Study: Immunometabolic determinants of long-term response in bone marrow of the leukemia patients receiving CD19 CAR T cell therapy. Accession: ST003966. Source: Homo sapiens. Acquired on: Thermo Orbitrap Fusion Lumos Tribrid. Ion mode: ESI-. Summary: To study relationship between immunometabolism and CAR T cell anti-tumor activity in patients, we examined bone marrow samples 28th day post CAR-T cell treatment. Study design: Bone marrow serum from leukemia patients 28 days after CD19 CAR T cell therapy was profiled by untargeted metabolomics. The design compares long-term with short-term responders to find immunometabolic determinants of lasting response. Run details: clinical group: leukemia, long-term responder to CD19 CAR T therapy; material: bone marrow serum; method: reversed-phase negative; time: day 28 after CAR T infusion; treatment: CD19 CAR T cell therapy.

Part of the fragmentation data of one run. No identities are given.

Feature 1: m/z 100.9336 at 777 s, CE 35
83.930 61
100.933 100

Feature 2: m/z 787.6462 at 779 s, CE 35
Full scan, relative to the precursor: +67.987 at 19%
102.933 40
103.931 29
104.928 15
118.894 8
119.926 8
120.890 11
146.923 34
147.920 100
148.918 14
149.936 69
162.884 14
164.879 26
177.861 22
179.856 9
192.928 17
193.926 52
205.856 15
206.873 23
207.871 28
208.869 42
209.867 13
224.864 13
251.861 23
252.859 11
253.856 13
297.866 27
298.864 37
299.862 11
340.858 33
341.856 91
342.854 94
343.852 38
489.787 11
490.785 24
491.783 19
492.781 10

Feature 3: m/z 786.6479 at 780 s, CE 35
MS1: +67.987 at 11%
102.933 37
103.931 21
104.928 4
105.946 5
118.894 12
119.926 5
130.928 8
146.923 34
147.920 71
148.938 7
149.936 54
161.866 5
162.884 23
164.879 8
177.861 25
192.928 21
193.926 38
204.858 5
205.856 16
206.873 32
207.871 34
208.869 17
224.864 8
250.863 6
251.861 28
279.232 6
286.864 4
296.868 7
297.867 31
298.864 20
340.858 44
341.856 100
342.854 41
488.789 9
489.786 25
490.785 21

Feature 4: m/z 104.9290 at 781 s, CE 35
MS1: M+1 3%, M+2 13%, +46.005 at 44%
44.998 62
48.855 35
50.235 40
50.728 100
51.700 35
56.077 43
57.132 41
59.534 36
71.671 44
78.595 38
84.714 41

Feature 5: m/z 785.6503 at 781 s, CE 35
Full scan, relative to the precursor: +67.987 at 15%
102.933 55
103.931 16
105.946 5
118.894 17
119.926 4
130.928 9
144.921 7
146.923 48
147.920 57
148.938 10
149.936 43
161.866 4
162.884 37
176.863 4
177.861 26
190.926 6
192.928 30
193.926 34
204.858 9
205.856 18
206.873 55
207.871 36
208.869 4
223.866 4
250.863 12
251.861 31
295.864 4
296.869 12
297.866 32
338.857 5
339.854 5
340.858 83
341.856 100
342.854 7
488.789 22
489.787 38

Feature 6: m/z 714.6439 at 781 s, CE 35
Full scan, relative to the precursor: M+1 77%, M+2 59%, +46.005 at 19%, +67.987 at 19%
93.947 9
102.933 90
103.931 50
104.928 13
119.926 14
130.939 11
146.923 52
147.920 100
148.918 8
149.936 58
177.861 10
180.874 36
192.928 14
193.926 29
207.871 9
208.869 11
224.864 30
251.861 10
252.755 9
253.753 10
254.751 13
270.869 47
279.232 8
297.867 9
298.864 10
314.859 38
340.858 9
341.732 13
341.856 22
342.730 13
342.854 17
343.852 10
385.721 9
386.720 13
431.728 9
476.716 11

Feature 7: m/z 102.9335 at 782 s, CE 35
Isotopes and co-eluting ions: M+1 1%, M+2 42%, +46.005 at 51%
41.998 43
44.998 74
57.034 85
57.935 27
59.013 30
61.986 22
74.938 40
74.993 30
85.929 49
102.931 100
102.937 29

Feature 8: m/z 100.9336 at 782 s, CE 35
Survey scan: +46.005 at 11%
83.930 71
100.933 100

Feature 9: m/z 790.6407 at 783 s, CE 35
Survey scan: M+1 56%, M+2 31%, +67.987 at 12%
78.959 9
102.933 49
103.931 37
104.928 16
119.926 10
130.928 7
146.923 32
147.920 100
148.918 12
149.936 72
164.879 14
177.861 11
179.856 12
192.928 12
193.926 50
207.851 7
207.871 13
208.869 27
209.867 12
224.864 12
251.861 11
253.856 13
255.232 16
297.867 11
298.864 35
299.862 13
327.232 10
341.856 41
342.854 74
343.852 45
344.852 16
446.927 10
490.785 9
491.784 10
492.780 13
493.779 8

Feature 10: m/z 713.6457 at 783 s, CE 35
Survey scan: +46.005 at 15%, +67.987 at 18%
78.959 10
93.947 8
102.933 71
103.931 54
104.928 29
119.926 16
136.885 6
146.923 34
147.920 100
148.918 12
149.936 46
168.042 7
177.861 7
180.874 27
192.928 10
193.926 24
205.855 6
208.870 6
224.864 23
253.753 10
254.751 8
255.748 9
270.869 31
279.232 6
298.864 7
314.736 8
314.859 22
315.734 6
341.732 7
342.729 8
342.854 12
343.728 9
386.720 10
432.726 7
433.724 7
476.715 7

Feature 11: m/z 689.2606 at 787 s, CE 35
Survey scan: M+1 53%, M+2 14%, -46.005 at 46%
78.959 14
86.949 2
91.931 7
93.947 8
102.933 47
103.931 52
104.928 4
105.947 6
119.926 13
130.939 6
131.937 3
146.923 25
146.961 3
147.921 100
148.939 3
149.936 51
174.956 13
192.928 8
193.926 28
210.053 4
224.069 13
255.232 4
268.986 3
271.002 2
279.894 3
323.885 2
539.243 4
583.234 7

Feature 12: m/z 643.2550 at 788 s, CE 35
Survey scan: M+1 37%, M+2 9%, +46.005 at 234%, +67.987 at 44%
78.959 100
138.980 3
147.921 4
149.936 3
152.995 8
168.043 8
210.053 32
224.069 95
255.232 25
268.986 25
271.002 13
278.913 2
317.008 7
481.205 2
539.244 14
583.234 15

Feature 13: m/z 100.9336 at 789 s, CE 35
57.034 2
83.930 64
100.933 100

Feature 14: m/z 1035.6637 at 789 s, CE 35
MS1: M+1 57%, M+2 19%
224.068 9
255.232 100
480.307 92
540.329 23

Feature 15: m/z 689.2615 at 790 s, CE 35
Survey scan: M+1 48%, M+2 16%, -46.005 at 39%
78.959 14
86.949 3
91.931 6
93.947 7
102.933 50
103.931 50
104.928 4
105.947 7
119.926 15
130.939 6
131.937 3
146.923 29
147.921 100
148.918 2
148.938 4
149.936 52
174.956 3
192.928 10
193.926 29
210.053 4
224.069 11
255.233 3
268.986 4
271.002 2
317.008 2
539.243 4
583.234 6

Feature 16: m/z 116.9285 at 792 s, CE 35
73.029 4
99.925 100
100.925 3
116.928 61

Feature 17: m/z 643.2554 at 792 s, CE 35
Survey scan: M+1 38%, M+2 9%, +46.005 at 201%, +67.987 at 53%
78.959 100
138.980 4
152.995 6
168.043 7
210.053 31
224.069 94
255.233 25
268.986 25
271.002 16
283.002 3
298.997 2
317.008 9
481.203 4
539.243 13
583.234 13

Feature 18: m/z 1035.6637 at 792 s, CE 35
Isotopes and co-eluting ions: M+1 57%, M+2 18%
224.068 8
255.232 100
480.308 91
540.329 23

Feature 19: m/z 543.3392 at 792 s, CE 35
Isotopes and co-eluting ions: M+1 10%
68.052 3
78.959 6
135.888 3
140.827 3
145.086 3
160.004 3
169.909 3
224.069 6
225.072 5
226.073 5
255.232 54
256.236 100
257.239 57
258.241 37
279.983 3
407.900 3
481.314 4
482.316 4
483.319 19
517.185 4

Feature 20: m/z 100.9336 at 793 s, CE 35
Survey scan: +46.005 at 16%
41.003 2
57.034 7
62.983 2
83.930 56
100.933 100

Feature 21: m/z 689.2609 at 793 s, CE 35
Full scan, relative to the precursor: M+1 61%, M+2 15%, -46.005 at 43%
78.959 13
86.949 3
91.931 5
93.947 8
102.933 51
103.931 51
104.929 4
105.947 6
119.926 13
130.939 8
131.937 3
146.923 32
147.921 100
148.939 5
149.936 51
192.928 10
193.926 30
210.053 2
224.069 11
255.233 4
268.986 4
271.002 3
539.244 4
583.234 7

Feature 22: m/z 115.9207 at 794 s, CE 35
41.998 3
83.930 4
99.925 100
115.920 50

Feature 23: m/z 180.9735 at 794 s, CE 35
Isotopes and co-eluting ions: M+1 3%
44.998 59
46.988 3
49.004 60
68.995 5
92.919 8
92.993 100
136.983 38
180.973 2

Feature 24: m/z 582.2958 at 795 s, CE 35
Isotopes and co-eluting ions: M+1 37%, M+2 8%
78.959 16
87.008 3
106.980 3
124.007 2
224.069 3
255.232 3
406.262 100
582.295 9

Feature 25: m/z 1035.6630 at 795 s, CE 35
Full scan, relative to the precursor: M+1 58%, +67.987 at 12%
224.068 9
242.079 2
255.232 100
480.307 97
540.329 25

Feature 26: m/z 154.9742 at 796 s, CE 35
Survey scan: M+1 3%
44.998 20
66.994 100
110.984 41

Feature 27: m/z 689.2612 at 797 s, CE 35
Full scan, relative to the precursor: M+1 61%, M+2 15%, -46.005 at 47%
78.959 17
86.950 3
91.931 5
93.946 9
102.933 57
103.931 51
104.929 4
105.946 6
119.926 14
130.939 9
131.937 3
146.060 2
146.923 29
147.920 100
148.918 2
148.938 7
149.936 50
168.042 3
174.955 2
192.928 10
193.926 29
210.053 4
224.068 9
255.232 3
268.986 3
339.088 2
539.243 3
583.231 6

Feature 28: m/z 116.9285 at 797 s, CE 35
73.029 4
99.925 100
116.928 58

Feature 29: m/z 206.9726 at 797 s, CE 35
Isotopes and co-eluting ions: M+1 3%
41.961 2
44.998 100
54.057 2
55.039 2
59.013 2
61.988 4
68.995 5
73.029 4
75.003 95
79.957 4
92.995 8
94.993 6
95.113 2
116.995 5
118.992 81
158.950 6
160.947 12
162.982 37

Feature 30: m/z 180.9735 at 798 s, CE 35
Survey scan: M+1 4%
44.998 56
46.988 2
49.004 61
68.995 3
90.904 4
92.919 17
92.993 100
136.983 45

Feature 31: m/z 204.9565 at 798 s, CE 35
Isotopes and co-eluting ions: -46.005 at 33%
44.998 7
59.014 2
68.995 3
70.993 4
79.957 5
79.963 2
92.995 8
116.995 7
120.990 3
140.940 8
156.954 4
158.950 100

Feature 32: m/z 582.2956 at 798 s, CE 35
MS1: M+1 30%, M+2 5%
78.959 6
79.957 3
106.980 2
124.007 2
406.262 100
582.294 9

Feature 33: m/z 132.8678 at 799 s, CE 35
44.003 5
44.998 11
45.005 6
57.050 5
91.931 7
92.995 7
99.925 13
100.933 49
115.920 50
132.867 100

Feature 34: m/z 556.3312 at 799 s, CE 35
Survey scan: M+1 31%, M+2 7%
61.988 7
69.006 1
78.959 2
106.980 2
126.953 1
194.975 1
224.068 7
233.004 1
241.910 1
281.247 51
331.263 2
506.323 7
556.329 100

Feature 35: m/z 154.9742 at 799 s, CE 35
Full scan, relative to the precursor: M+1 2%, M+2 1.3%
44.998 19
66.994 100
110.984 43
154.973 2

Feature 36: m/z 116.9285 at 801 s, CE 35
73.029 4
99.925 100
116.928 60

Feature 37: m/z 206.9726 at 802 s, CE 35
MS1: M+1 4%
44.998 96
61.988 5
68.995 4
73.029 4
75.003 100
92.995 6
94.992 7
101.940 2
116.995 2
118.992 81
160.947 3
162.982 40
206.972 3

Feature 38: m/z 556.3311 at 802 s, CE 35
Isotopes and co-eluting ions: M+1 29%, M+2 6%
61.988 3
78.959 2
79.957 1
97.030 1
100.933 1
102.948 1
106.980 1
112.985 1
119.920 1
129.934 1
168.043 1
174.955 1
224.069 3
253.108 1
281.248 32
297.897 1
506.325 4
556.330 100

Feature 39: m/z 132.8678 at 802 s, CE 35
44.998 3
81.109 3
92.995 5
99.925 3
100.933 12
115.920 13
132.867 100

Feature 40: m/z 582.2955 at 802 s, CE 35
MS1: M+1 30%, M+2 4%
78.959 3
79.957 2
106.980 3
406.262 100
582.294 9
